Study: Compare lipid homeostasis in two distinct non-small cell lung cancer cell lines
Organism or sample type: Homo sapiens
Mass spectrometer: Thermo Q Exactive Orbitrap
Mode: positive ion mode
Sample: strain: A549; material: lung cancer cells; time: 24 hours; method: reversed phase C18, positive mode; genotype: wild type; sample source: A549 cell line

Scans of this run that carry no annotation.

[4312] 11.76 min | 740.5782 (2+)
184.073 [100.0%]  313.273 [32.7%]  599.502 [21.6%]  95.085 [10.4%]  57.070 [9.5%]  81.070 [7.5%]  86.096 [6.7%]  67.054 [6.5%]  91.054 [6.4%]  71.086 [6.3%]  119.085 [6.1%]  105.070 [5.7%]  85.101 [5.0%]  203.179 [5.0%]  185.077 [4.7%]  83.085 [4.7%]  109.101 [4.3%]  93.070 [4.3%]  79.054 [4.0%]  69.070 [3.3%]  133.101 [3.2%]  107.085 [3.2%]

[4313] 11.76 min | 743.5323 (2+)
184.073 [100.0%]  316.283 [15.4%]  602.510 [12.6%]  86.096 [7.8%]  95.085 [6.6%]  57.070 [5.1%]  81.070 [5.0%]  185.077 [4.6%]  71.085 [4.4%]  125.000 [3.3%]  67.054 [3.3%]  119.085 [3.2%]  85.101 [3.2%]  91.054 [3.0%]  83.086 [3.0%]  203.179 [2.7%]  109.101 [2.6%]  133.101 [2.6%]  93.070 [2.5%]  79.054 [2.3%]  69.070 [2.2%]  105.069 [2.2%]

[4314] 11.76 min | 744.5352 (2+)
184.073 [100.0%]  185.077 [8.0%]  86.096 [7.8%]  120.966 [6.4%]  603.523 [6.2%]  164.008 [5.6%]  316.283 [5.2%]  317.286 [4.3%]  95.085 [4.0%]  81.070 [3.7%]  124.999 [3.5%]  57.070 [3.2%]  67.054 [2.8%]  93.069 [2.8%]  71.085 [2.8%]  91.054 [2.2%]  701.448 [2.1%]  79.054 [2.1%]  85.101 [2.1%]

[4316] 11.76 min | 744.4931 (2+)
184.073 [100.0%]  86.096 [8.5%]  603.521 [8.3%]  185.076 [7.1%]  120.966 [7.0%]  316.283 [6.7%]  164.008 [6.7%]  95.085 [5.5%]  317.286 [5.3%]  81.070 [4.5%]  67.054 [3.6%]  71.085 [3.2%]  57.070 [3.1%]  125.000 [3.1%]  93.070 [2.8%]  701.453 [2.8%]  91.054 [2.7%]  119.085 [2.6%]  79.054 [2.6%]  69.070 [2.5%]  83.085 [2.3%]  105.070 [2.3%]

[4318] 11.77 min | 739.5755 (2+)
184.073 [100.0%]  86.096 [7.6%]  185.077 [6.0%]  120.966 [4.2%]  164.008 [3.9%]  124.999 [3.9%]

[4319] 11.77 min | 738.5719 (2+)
184.073 [100.0%]  120.966 [9.3%]  164.008 [8.7%]  86.096 [7.9%]  185.076 [5.4%]  597.486 [4.6%]  575.502 [3.6%]  124.999 [3.4%]

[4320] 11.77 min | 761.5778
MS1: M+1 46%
184.073 [100.0%]  86.096 [8.7%]  124.999 [3.0%]  60.081 [2.1%]

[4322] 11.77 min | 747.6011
184.073 [100.0%]  86.096 [8.1%]  185.077 [6.7%]  320.297 [5.5%]  606.529 [4.5%]  120.966 [3.5%]  125.000 [3.0%]  164.008 [2.5%]

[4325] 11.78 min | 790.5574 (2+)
184.073 [100.0%]  605.549 [20.2%]  86.096 [10.5%]  95.085 [5.6%]  146.981 [4.4%]  81.070 [3.7%]  69.070 [3.6%]  185.077 [3.6%]  97.101 [3.5%]  83.085 [3.4%]  57.070 [3.4%]  125.000 [3.2%]  109.101 [3.2%]  71.085 [3.2%]  67.054 [2.9%]  85.101 [2.3%]  607.520 [2.2%]

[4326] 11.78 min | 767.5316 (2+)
184.073 [100.0%]  86.096 [7.9%]  185.076 [4.4%]  125.000 [3.3%]  626.506 [2.4%]

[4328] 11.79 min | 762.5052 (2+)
184.073 [100.0%]  185.077 [12.9%]  86.096 [7.6%]  125.000 [4.5%]

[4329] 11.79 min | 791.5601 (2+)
184.073 [100.0%]  86.096 [9.5%]  606.551 [6.8%]  146.981 [5.9%]  185.077 [5.1%]  125.000 [3.2%]  608.519 [2.4%]  95.085 [2.4%]

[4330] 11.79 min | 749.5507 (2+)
184.073 [100.0%]  322.303 [10.3%]  86.096 [9.1%]  608.533 [8.1%]  125.000 [3.1%]  91.054 [2.8%]  95.085 [2.1%]  93.070 [2.1%]  185.076 [2.1%]

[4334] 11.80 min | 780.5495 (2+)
146.981 [100.0%]  597.483 [53.5%]  86.096 [32.9%]  184.073 [26.6%]  575.503 [19.1%]  721.474 [13.3%]  95.085 [11.7%]  81.070 [7.6%]  109.101 [5.3%]  57.070 [4.7%]  97.101 [4.6%]  83.085 [4.5%]  121.101 [4.0%]  67.054 [3.7%]  123.116 [3.6%]  71.085 [3.3%]  91.998 [3.0%]  93.070 [3.0%]  780.549 [2.9%]  696.594 [2.7%]  71.073 [2.3%]  135.117 [2.3%]

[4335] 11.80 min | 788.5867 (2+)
184.073 [100.0%]  86.096 [12.0%]  146.982 [7.2%]  185.077 [5.9%]  124.999 [3.7%]  605.516 [3.1%]  603.530 [2.3%]

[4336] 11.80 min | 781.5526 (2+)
146.981 [100.0%]  184.073 [76.3%]  598.487 [47.6%]  86.096 [37.2%]  576.505 [15.2%]  722.480 [11.1%]  81.070 [7.0%]  95.085 [6.1%]  67.054 [6.0%]  87.100 [5.5%]  147.985 [5.1%]  597.482 [4.8%]  57.070 [4.2%]  781.547 [3.7%]  69.070 [3.7%]  71.086 [3.0%]  97.101 [2.9%]  93.070 [2.9%]  640.548 [2.8%]  83.085 [2.7%]  121.101 [2.7%]  55.054 [2.5%]

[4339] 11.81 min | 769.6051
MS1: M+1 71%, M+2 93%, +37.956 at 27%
184.073 [100.0%]  86.096 [7.8%]  185.076 [4.0%]  125.000 [3.2%]

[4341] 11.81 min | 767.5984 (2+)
184.073 [100.0%]  86.096 [7.8%]  185.077 [4.4%]  124.999 [3.8%]

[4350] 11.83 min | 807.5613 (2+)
184.073 [100.0%]  146.981 [65.0%]  624.494 [54.0%]  86.096 [34.4%]  185.077 [9.5%]  748.481 [8.2%]  316.283 [6.4%]  602.510 [6.2%]  622.601 [5.7%]  95.085 [5.1%]  57.070 [5.0%]  67.054 [5.0%]  81.070 [4.7%]  109.101 [3.7%]  83.085 [3.3%]  807.553 [3.0%]  71.086 [2.9%]  492.249 [2.8%]  69.070 [2.5%]  71.073 [2.5%]  264.268 [2.3%]  434.203 [2.2%]

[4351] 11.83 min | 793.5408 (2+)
184.073 [100.0%]  652.527 [11.3%]  86.096 [9.4%]  608.559 [9.2%]  146.981 [6.8%]  81.070 [6.1%]  95.085 [5.8%]  185.077 [4.3%]  69.070 [4.3%]  83.085 [4.1%]  67.054 [4.1%]  93.070 [3.9%]  109.101 [3.5%]  91.054 [3.4%]  610.527 [3.3%]  79.054 [3.1%]  125.000 [3.1%]  57.070 [2.9%]  121.101 [2.8%]  71.085 [2.7%]  97.101 [2.1%]  60.081 [2.0%]

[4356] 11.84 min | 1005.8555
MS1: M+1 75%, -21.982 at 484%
1005.854 [100.0%]  705.588 [94.8%]

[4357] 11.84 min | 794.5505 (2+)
184.073 [100.0%]  653.531 [13.3%]  86.096 [10.8%]  609.563 [8.5%]  95.085 [7.8%]  185.077 [7.6%]  146.982 [5.9%]  81.070 [5.1%]  91.054 [4.5%]  83.085 [4.4%]  93.070 [3.6%]  124.999 [3.6%]  67.054 [3.5%]  69.070 [3.5%]  109.101 [3.1%]  121.101 [3.0%]  79.054 [2.3%]  97.101 [2.3%]  105.070 [2.2%]

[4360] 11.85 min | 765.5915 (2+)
184.073 [100.0%]  86.096 [9.3%]  185.076 [6.2%]  124.999 [3.8%]  624.495 [3.2%]

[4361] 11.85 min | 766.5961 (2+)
184.073 [100.0%]  339.288 [12.2%]  625.515 [11.0%]  86.096 [7.7%]  95.085 [5.4%]  81.070 [4.5%]  185.077 [3.5%]  67.054 [3.4%]  69.070 [3.3%]  91.054 [3.1%]  93.070 [2.9%]  119.085 [2.8%]  83.085 [2.7%]  125.000 [2.6%]  109.101 [2.6%]  121.101 [2.4%]  133.101 [2.3%]  203.179 [2.1%]

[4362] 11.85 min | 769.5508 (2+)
184.073 [100.0%]  86.096 [9.2%]  146.981 [5.8%]  628.528 [5.5%]  342.298 [5.1%]  185.076 [4.2%]  124.999 [3.2%]  95.085 [3.1%]  69.070 [2.4%]  81.070 [2.4%]

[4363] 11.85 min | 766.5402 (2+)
184.073 [100.0%]  339.288 [12.4%]  625.516 [11.4%]  86.096 [8.1%]  95.085 [6.3%]  81.070 [5.2%]  67.054 [4.2%]  91.054 [4.1%]  185.076 [4.1%]  69.070 [4.1%]  93.070 [3.3%]  83.085 [3.2%]  119.085 [3.2%]  121.101 [3.1%]  109.101 [3.0%]  125.000 [2.9%]  79.054 [2.9%]  97.101 [2.8%]  105.070 [2.8%]  133.101 [2.4%]  203.179 [2.3%]  55.054 [2.1%]

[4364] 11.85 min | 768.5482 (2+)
184.073 [100.0%]  146.981 [19.1%]  86.096 [16.0%]  185.077 [7.6%]  585.482 [7.0%]  563.503 [3.6%]  124.999 [3.3%]  627.524 [3.1%]  81.070 [2.5%]  95.085 [2.4%]  67.054 [2.1%]

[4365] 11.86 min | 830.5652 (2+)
146.981 [100.0%]  647.498 [87.6%]  86.096 [47.6%]  771.490 [10.8%]  625.517 [9.0%]  184.073 [7.7%]  95.085 [7.6%]  339.290 [6.8%]  81.070 [5.9%]  67.054 [4.8%]  69.070 [4.5%]  83.085 [4.5%]  97.101 [4.5%]  91.054 [4.3%]  71.073 [4.0%]  93.070 [3.4%]  133.100 [3.2%]  105.069 [3.1%]  109.101 [3.0%]  467.251 [2.9%]  71.085 [2.9%]  489.239 [2.9%]

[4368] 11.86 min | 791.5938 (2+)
184.073 [100.0%]  606.552 [26.4%]  650.514 [23.2%]  86.096 [13.9%]  95.085 [13.2%]  81.070 [12.2%]  120.966 [11.5%]  146.981 [10.2%]  164.009 [9.2%]  69.070 [9.0%]  83.085 [8.3%]  67.054 [8.2%]  109.101 [7.0%]  71.085 [6.6%]  185.076 [6.5%]  93.070 [6.5%]  57.070 [6.1%]  79.054 [5.1%]  121.101 [5.1%]  97.101 [4.4%]  265.251 [4.1%]  608.519 [4.0%]

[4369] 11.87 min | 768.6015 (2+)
184.073 [100.0%]  146.982 [24.0%]  86.096 [16.8%]  585.486 [7.9%]  185.076 [5.7%]  627.522 [5.3%]  95.085 [5.1%]  125.000 [4.2%]  563.502 [3.8%]  81.070 [3.5%]  69.070 [3.5%]  67.054 [3.0%]  341.295 [2.7%]  83.085 [2.7%]  709.477 [2.0%]  109.101 [2.0%]

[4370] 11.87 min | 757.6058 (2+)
184.073 [100.0%]  86.096 [8.6%]  185.076 [4.4%]  124.999 [3.3%]

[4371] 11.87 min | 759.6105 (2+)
184.073 [100.0%]  185.077 [11.3%]  86.096 [8.7%]  125.000 [3.7%]

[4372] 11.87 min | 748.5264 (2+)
184.073 [100.0%]  185.077 [14.5%]  86.096 [7.2%]  186.077 [5.8%]  359.258 [4.8%]  81.070 [4.1%]  95.085 [3.8%]  67.054 [3.4%]  91.054 [3.2%]  125.000 [3.1%]  390.278 [3.1%]  93.070 [3.0%]  79.054 [2.7%]  119.085 [2.5%]  107.085 [2.4%]  131.085 [2.4%]  117.070 [2.2%]

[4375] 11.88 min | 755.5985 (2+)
184.073 [100.0%]  86.096 [8.4%]  185.077 [5.8%]  124.999 [3.4%]

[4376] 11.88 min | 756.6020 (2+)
184.073 [100.0%]  86.096 [7.7%]  185.076 [7.3%]  124.999 [3.5%]

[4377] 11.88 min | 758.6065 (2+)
184.073 [100.0%]  86.096 [7.6%]  124.999 [2.8%]

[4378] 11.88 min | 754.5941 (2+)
184.073 [100.0%]  86.096 [8.6%]  185.077 [5.2%]  124.999 [2.8%]  146.981 [2.0%]

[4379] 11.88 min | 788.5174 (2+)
184.073 [100.0%]  185.077 [13.0%]  647.500 [9.0%]  120.966 [8.6%]  86.096 [8.3%]  164.008 [7.8%]  125.000 [3.5%]

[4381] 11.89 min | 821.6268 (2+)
184.073 [100.0%]  86.096 [9.0%]  124.999 [4.5%]  185.077 [4.5%]  146.981 [2.3%]

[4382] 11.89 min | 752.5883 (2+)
184.073 [100.0%]  86.096 [8.3%]  185.077 [7.9%]  125.000 [3.4%]  186.078 [2.6%]

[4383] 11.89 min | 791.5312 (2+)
184.073 [100.0%]  650.511 [43.7%]  164.008 [35.4%]  606.551 [31.7%]  120.966 [30.5%]  95.085 [15.9%]  81.070 [14.0%]  86.096 [12.2%]  146.982 [11.7%]  83.086 [7.7%]  69.070 [7.7%]  97.101 [7.6%]  185.077 [7.3%]  57.070 [7.3%]  67.054 [7.2%]  109.101 [6.8%]  628.527 [6.5%]  121.101 [6.4%]  93.070 [5.6%]  135.117 [5.5%]  85.101 [5.1%]  71.085 [5.0%]

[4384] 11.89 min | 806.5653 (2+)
146.981 [100.0%]  184.073 [56.2%]  623.499 [53.7%]  86.096 [39.0%]  601.517 [15.4%]  95.085 [9.4%]  81.070 [9.4%]  747.485 [8.9%]  621.600 [6.4%]  67.054 [6.2%]  109.101 [5.9%]  97.101 [4.3%]  69.070 [4.2%]  465.241 [3.3%]  123.117 [3.3%]  83.085 [3.2%]  806.567 [3.1%]  121.101 [2.8%]  93.070 [2.6%]  135.117 [2.5%]  185.076 [2.5%]  71.073 [2.5%]

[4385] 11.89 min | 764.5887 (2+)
184.073 [100.0%]  185.077 [9.7%]  86.096 [8.7%]  164.008 [3.4%]  120.966 [3.4%]  124.999 [2.7%]  623.496 [2.4%]  186.077 [2.3%]

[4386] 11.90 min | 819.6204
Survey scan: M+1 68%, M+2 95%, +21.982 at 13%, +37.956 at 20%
184.073 [100.0%]  86.096 [9.0%]  125.000 [3.5%]  185.077 [3.5%]  146.982 [2.5%]

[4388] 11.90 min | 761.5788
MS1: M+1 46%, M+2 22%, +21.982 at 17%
184.073 [100.0%]  86.096 [7.8%]  125.000 [3.2%]

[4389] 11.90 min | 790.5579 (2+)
184.073 [100.0%]  605.549 [44.1%]  649.513 [16.2%]  95.085 [14.6%]  81.070 [12.3%]  185.077 [11.7%]  57.070 [9.7%]  86.096 [9.1%]  69.070 [8.8%]  67.054 [8.2%]  83.085 [7.8%]  71.085 [7.7%]  97.101 [7.4%]  109.101 [7.0%]  121.101 [6.9%]  120.966 [6.0%]  164.008 [5.6%]  85.101 [5.6%]  265.251 [5.4%]  339.288 [4.8%]  135.116 [4.4%]  341.302 [4.0%]

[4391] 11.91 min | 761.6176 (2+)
184.073 [100.0%]  86.096 [7.8%]  125.000 [3.1%]

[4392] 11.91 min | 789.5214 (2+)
184.073 [100.0%]  185.077 [10.0%]  86.096 [8.2%]  120.966 [6.8%]  648.503 [6.8%]  164.008 [5.9%]  186.077 [3.4%]  124.999 [3.1%]  146.982 [2.4%]

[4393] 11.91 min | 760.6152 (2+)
184.073 [100.0%]  185.077 [14.0%]  86.096 [7.4%]  186.078 [4.1%]  125.000 [3.2%]

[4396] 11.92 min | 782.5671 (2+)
184.073 [100.0%]  86.096 [10.7%]  146.982 [7.4%]  125.000 [3.7%]

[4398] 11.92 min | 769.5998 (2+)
184.073 [100.0%]  342.299 [86.9%]  628.527 [64.0%]  95.085 [27.1%]  81.070 [26.4%]  67.054 [24.2%]  69.070 [21.8%]  121.101 [20.7%]  91.054 [20.4%]  83.085 [19.1%]  119.085 [18.2%]  93.070 [17.6%]  133.101 [15.4%]  97.101 [15.4%]  105.070 [15.3%]  203.180 [14.1%]  109.101 [13.6%]  146.982 [13.5%]  86.096 [12.7%]  135.116 [12.1%]  57.070 [11.9%]  79.054 [11.7%]

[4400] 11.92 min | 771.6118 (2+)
184.073 [100.0%]  146.982 [22.3%]  630.535 [15.2%]  86.096 [14.2%]  344.305 [10.3%]  95.085 [9.0%]  588.493 [8.7%]  342.299 [6.8%]  81.070 [6.7%]  67.054 [6.4%]  91.054 [5.6%]  566.509 [4.3%]  109.101 [4.0%]  69.070 [4.0%]  121.101 [3.8%]  119.085 [3.7%]  79.054 [3.7%]  93.069 [3.5%]  55.054 [3.3%]  57.070 [3.3%]  185.076 [3.2%]  343.302 [3.2%]

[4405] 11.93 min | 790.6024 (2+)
184.073 [100.0%]  605.548 [39.1%]  185.076 [13.9%]  95.085 [11.3%]  81.070 [10.4%]  649.510 [9.6%]  83.085 [9.4%]  86.096 [9.4%]  57.070 [8.6%]  97.101 [7.3%]  69.070 [7.2%]  109.101 [7.1%]  67.054 [7.1%]  71.085 [6.2%]  85.101 [5.7%]  121.101 [5.4%]  135.117 [5.3%]  120.966 [4.6%]  352.283 [4.2%]  186.078 [3.9%]  123.117 [3.8%]  341.302 [3.5%]

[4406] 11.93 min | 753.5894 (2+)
184.073 [100.0%]  86.096 [10.1%]  570.521 [7.0%]  185.077 [5.5%]  264.268 [4.8%]  146.982 [3.2%]  125.000 [3.0%]  694.515 [2.9%]  612.554 [2.2%]

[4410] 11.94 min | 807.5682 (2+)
146.981 [100.0%]  184.073 [57.4%]  624.501 [49.1%]  86.096 [42.0%]  602.518 [14.1%]  95.085 [9.8%]  748.492 [9.8%]  81.070 [8.8%]  623.499 [8.0%]  622.597 [7.5%]  69.070 [6.2%]  67.054 [6.1%]  147.985 [6.1%]  185.076 [5.8%]  87.100 [5.6%]  109.101 [5.2%]  57.070 [5.0%]  807.570 [4.8%]  121.101 [4.6%]  83.085 [4.1%]  71.073 [4.0%]  91.998 [3.9%]

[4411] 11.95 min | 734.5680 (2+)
184.073 [100.0%]  264.268 [15.1%]  86.096 [7.4%]  185.077 [5.7%]  126.055 [5.5%]  186.076 [4.5%]  125.000 [3.6%]  144.065 [2.9%]  204.086 [2.8%]  138.055 [2.4%]  274.091 [2.0%]

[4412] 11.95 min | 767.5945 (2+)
184.073 [100.0%]  626.520 [53.0%]  339.289 [31.9%]  340.292 [31.6%]  95.085 [26.4%]  81.070 [20.5%]  67.054 [18.5%]  69.070 [17.3%]  93.070 [16.4%]  83.085 [15.7%]  91.054 [15.6%]  109.101 [13.8%]  105.070 [13.7%]  121.101 [13.1%]  119.086 [12.1%]  97.101 [11.2%]  86.096 [10.6%]  135.117 [10.4%]  133.101 [9.9%]  79.054 [9.8%]  107.086 [9.3%]  57.070 [8.7%]

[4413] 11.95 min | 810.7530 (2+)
184.073 [100.0%]  86.096 [12.5%]  185.076 [11.0%]  146.982 [9.3%]  537.487 [7.5%]  95.085 [5.4%]  186.078 [4.6%]  125.000 [4.3%]  627.512 [3.6%]  57.070 [3.2%]  551.501 [3.1%]  109.101 [2.9%]  71.085 [2.9%]  81.070 [2.4%]

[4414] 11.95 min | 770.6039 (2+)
184.073 [100.0%]  629.531 [33.6%]  342.298 [23.2%]  343.301 [18.1%]  95.085 [15.3%]  81.070 [13.5%]  86.096 [12.0%]  69.070 [11.2%]  67.054 [10.8%]  93.070 [10.0%]  146.981 [9.5%]  119.085 [9.4%]  91.054 [9.2%]  105.069 [9.2%]  79.054 [9.1%]  83.085 [9.1%]  121.101 [8.6%]  97.101 [8.2%]  109.101 [6.7%]  135.117 [6.4%]  185.076 [6.0%]  57.070 [5.7%]

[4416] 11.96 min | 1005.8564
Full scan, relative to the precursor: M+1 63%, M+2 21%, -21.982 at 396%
1005.854 [100.0%]  705.588 [96.1%]  747.006 [2.1%]
